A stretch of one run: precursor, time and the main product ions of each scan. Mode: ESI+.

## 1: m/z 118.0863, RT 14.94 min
peak 117.9801 16
peak 118.0619 12
peak 118.0860 100
peak 118.1225 26

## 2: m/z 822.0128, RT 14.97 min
peak 248.9125 9
peak 265.8972 9
peak 299.9255 7
peak 332.9102 9
peak 349.9732 5
peak 354.9444 10
peak 360.9254 9
peak 379.8414 7
peak 384.8779 12
peak 545.9569 11
peak 557.9824 6
peak 605.9648 8
peak 655.9633 9
peak 689.9755 26
peak 822.0231 100

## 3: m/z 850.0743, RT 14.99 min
peak 175.9892 8
peak 204.9954 5
peak 238.9757 5
peak 243.9558 7
peak 253.9804 6
peak 266.9252 5
peak 308.9551 5
peak 319.9362 9
peak 324.9441 6
peak 338.9323 6
peak 339.9359 12
peak 368.9788 5
peak 431.9453 7
peak 451.9551 13
peak 460.9807 9
peak 543.9593 13
peak 563.9634 9
peak 564.9890 7
peak 654.4727 7
peak 655.9868 9
peak 675.9780 40
peak 676.9788 9
peak 677.0154 7
peak 693.9805 7
peak 696.9796 7
peak 807.9930 100
peak 809.0071 19
peak 809.9926 7

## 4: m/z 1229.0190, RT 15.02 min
peak 256.9673 11
peak 536.9238 10
peak 561.6030 13
peak 628.9302 14
peak 648.9256 15
peak 677.9615 11
peak 791.9835 6
peak 852.9306 5
peak 872.7552 8
peak 872.8958 9
peak 872.9662 28
peak 936.2437 12
peak 964.9771 19
peak 984.9755 25
peak 985.9711 8
peak 1003.6544 10
peak 1011.1431 8
peak 1021.0826 11
peak 1050.3401 9
peak 1070.9917 11
peak 1083.8423 5
peak 1096.9702 15
peak 1097.0194 25
peak 1097.9861 11
peak 1229.0212 100

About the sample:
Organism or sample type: Mus musculus
Mass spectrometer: Bruker impact HD (Q-TOF)
Sample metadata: time: embryonic day 17.5; material: urine
Data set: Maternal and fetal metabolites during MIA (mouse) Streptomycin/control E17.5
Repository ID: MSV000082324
